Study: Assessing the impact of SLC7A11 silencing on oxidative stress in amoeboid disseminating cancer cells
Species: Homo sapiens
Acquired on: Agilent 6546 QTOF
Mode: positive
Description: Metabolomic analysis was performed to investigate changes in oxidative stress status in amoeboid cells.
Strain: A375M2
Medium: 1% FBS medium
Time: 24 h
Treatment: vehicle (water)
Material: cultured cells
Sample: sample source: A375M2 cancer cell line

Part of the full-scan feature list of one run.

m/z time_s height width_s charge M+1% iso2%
567.366 10 1.9e4 7 1 45 -
519.259 11 2.5e4 7 1 39 -
548.384 12 1.9e4 5 - - -
601.347 12 6.2e3 4 - - -
349.182 13 2.3e4 7 1 17 -
226.950 13 2.0e4 4 - - -
437.234 13 1.5e4 6 1 20 -
525.286 13 1.4e4 5 - - -
101.107 13 1.4e4 5 - - -
432.278 13 1.4e4 5 - - -
560.468 13 1.1e4 4 - - -
104.106 13 1.1e4 5 - - -
453.316 14 2.1e4 4 1 27 -
134.099 14 1.5e4 7 - - -
481.260 14 1.4e4 5 - - -
220.934 14 1.4e4 3 - - -
271.212 14 1.3e4 5 1 23 -
465.316 14 9.0e3 6 - - -
418.877 14 8.2e3 3 - - -
475.323 14 6.7e3 5 - - -
486.863 14 5.7e3 3 - - -
350.890 15 1.5e4 5 - - -
334.914 15 7.8e3 5 - - -
224.100 15 7.2e3 4 - - -
344.874 16 2.4e4 5 - - -
300.336 16 2.3e4 11 1 20 -
328.897 16 1.7e4 5 1 16 15
282.904 16 1.5e4 10 - - -
103.955 16 1.5e4 14 - - -
266.926 16 1.1e4 8 - - -
396.883 16 1.1e4 5 1 20 -
458.854 16 1.1e4 4 - - -
474.831 16 1.1e4 4 - - -
659.447 16 6.3e3 4 - - -
110.008 17 2.8e4 11 1 15 17
140.917 17 2.2e4 6 - - -
128.019 17 1.7e4 8 - - -
143.996 17 1.6e4 9 - - -
355.367 17 1.2e4 6 1 26 -
182.962 17 8.3e3 6 - - -
162.973 17 6.6e3 7 - - -
339.385 18 6.0e3 7 - - -
322.345 18 5.7e3 8 - - -
140.001 19 1.3e4 10 - - -
186.006 19 1.0e4 10 - - -
160.188 19 9.9e3 12 - - -
328.270 19 8.7e3 12 - - -
174.196 21 1.8e4 12 - - -
112.111 21 6.0e3 9 - - -
105.953 23 7.7e3 12 - - -
117.930 25 8.4e3 15 - - -
298.869 26 2.0e4 14 - - -
282.892 26 9.6e3 13 - - -
352.871 27 5.7e3 16 - - -
126.936 28 9.6e3 16 - - -
242.916 28 5.5e3 19 - - -
256.885 29 5.5e3 20 - - -
236.899 30 2.6e4 18 - - -
255.943 30 6.5e3 14 - - -
314.878 31 8.8e3 23 - - -
326.857 31 6.7e3 16 - - -
259.965 32 1.2e4 17 - - -
510.825 32 1.1e4 18 - - -
226.896 32 1.1e4 17 - - -
274.895 32 6.6e3 16 - - -
304.886 32 5.6e3 15 - - -
268.915 33 8.9e3 20 - - -
790.733 33 7.2e3 7 - - -
752.788 33 5.9e3 6 - - -
324.910 33 5.8e3 21 - - -
436.820 34 1.3e4 16 - - -
296.915 34 1.1e4 18 - - -
218.909 34 9.4e3 15 - - -
634.764 34 6.4e3 18 - - -
240.920 34 6.2e3 19 - - -
356.882 34 6.0e3 10 - - -
302.891 35 3.5e4 20 - - -
199.935 35 8.4e3 41 - - -
214.252 35 6.1e3 9 - - -
286.913 36 1.1e4 18 - - -
182.918 36 8.2e3 24 - - -
106.947 36 7.2e3 20 - - -
434.843 36 6.5e3 18 - - -
318.898 36 6.0e3 18 - - -
436.869 36 6.0e3 16 - - -
804.707 36 5.6e3 14 - - -
198.918 37 1.9e4 88 - - -
288.910 37 1.4e4 24 - - -
103.955 37 1.4e4 40 - - -
672.800 37 9.4e3 18 - - -
279.906 37 7.6e3 26 - - -
306.900 37 5.8e3 19 - - -
416.871 37 5.8e3 19 - - -
988.664 37 5.6e3 20 - - -
420.855 38 2.6e4 21 - - -
307.884 38 1.5e4 16 - - -
594.823 38 1.4e4 18 - - -
612.782 38 1.3e4 23 - - -
598.795 38 8.6e3 13 - - -
694.781 38 6.3e3 16 - - -
628.748 38 5.9e3 19 - - -
614.762 38 5.9e3 13 - - -
228.923 39 2.6e4 52 - - -
207.923 39 2.4e4 20 - - -
790.723 39 1.5e4 16 - - -
152.907 39 1.1e4 23 - - -
306.889 39 7.9e3 14 - - -
502.820 39 6.5e3 41 - - -
396.828 40 1.3e4 52 - - -
105.953 40 7.7e3 32 - - -
796.738 40 6.6e3 16 - - -
436.858 40 6.6e3 55 - - -
502.817 40 6.3e3 15 - - -
576.814 41 1.4e4 20 - - -
395.865 41 1.2e4 26 - - -
476.851 41 9.2e3 15 - - -
495.825 41 8.3e3 17 - - -
952.696 41 7.4e3 15 - - -
418.861 41 6.7e3 17 - - -
774.756 42 1.3e4 22 1 17 -
596.817 42 1.2e4 79 - - -
454.868 42 7.6e3 75 - - -
402.859 42 6.2e3 96 - - -
972.700 42 5.6e3 31 - - -
124.086 43 1.6e4 37 - - -
966.684 43 9.2e3 21 - - -
387.876 43 6.6e3 21 - - -
752.776 44 3.0e4 25 1 10 10
358.881 44 2.8e4 43 - - -
295.905 44 1.1e4 22 - - -
966.692 44 6.1e3 25 - - -
396.883 44 6.1e3 18 - - -
928.739 45 1.4e4 21 - - -
340.871 45 1.0e4 35 - - -
950.718 45 9.9e3 29 - - -
126.054 45 9.3e3 45 - - -
287.916 45 7.9e3 39 - - -
575.824 45 6.1e3 17 - - -
396.889 45 6.0e3 13 - - -
1142.650 45 6.0e3 27 - - -
1148.658 45 5.9e3 24 - - -
590.802 46 3.7e4 50 1 7 -
1104.704 46 8.9e3 20 - - -
1302.644 46 5.7e3 27 - - -
728.818 47 2.8e4 30 - - -
1126.681 47 8.3e3 24 - - -
475.858 47 6.3e3 17 - - -
926.760 49 1.3e4 35 - - -
766.765 50 2.3e4 44 - - -
352.934 50 2.3e4 31 - - -
904.781 50 1.5e4 26 - - -
483.847 50 9.8e3 31 - - -
581.808 50 9.2e3 39 1 48 -
198.961 50 8.8e3 37 - - -
948.740 50 7.8e3 14 - - -
374.915 51 2.4e4 33 - - -
1102.721 51 1.1e4 24 - - -
531.406 51 9.6e3 19 - - -
964.718 51 8.7e3 12 - - -
1118.691 51 8.5e3 32 - - -
1140.668 51 6.8e3 39 1 24 -
278.915 51 6.3e3 35 - - -
1124.704 52 6.2e3 40 - - -
1140.684 52 5.8e3 18 - - -
554.859 52 5.8e3 27 - - -
750.797 53 2.2e4 37 - - -
550.867 53 1.5e4 12 - - -
100.075 53 1.5e4 39 - - -
375.904 54 8.6e3 55 - - -
940.745 54 6.3e3 11 - - -
177.974 54 6.1e3 26 - - -
158.968 55 1.9e4 56 - - -
1080.744 55 1.1e4 26 - - -
214.927 55 1.1e4 21 - - -
964.705 55 8.1e3 47 - - -
378.896 55 6.7e3 35 - - -
553.858 55 6.3e3 28 - - -
942.728 56 1.2e4 38 - - -
356.891 56 7.3e3 50 - - -
726.836 58 6.7e3 43 - - -
140.950 59 3.2e4 56 - - -
372.870 59 1.4e4 75 - - -
490.840 59 5.8e3 33 - - -
405.845 60 1.2e4 51 - - -
788.744 60 9.4e3 72 - - -
948.741 60 8.0e3 29 - - -
394.871 60 7.8e3 75 - - -
550.871 62 1.5e4 44 - - -
772.778 62 1.0e4 52 - - -
748.818 62 7.4e3 44 - - -
940.749 64 6.7e3 42 - - -
794.759 64 6.1e3 48 - - -
786.773 64 5.8e3 13 - - -
922.006 65 2.5e4 79 1 24 -
190.929 65 7.1e3 24 - - -
780.751 65 6.8e3 16 - - -
246.944 66 6.4e3 11 - - -
396.895 67 1.4e4 56 - - -
742.806 67 8.4e3 44 - - -
419.085 68 8.9e3 64 - - -
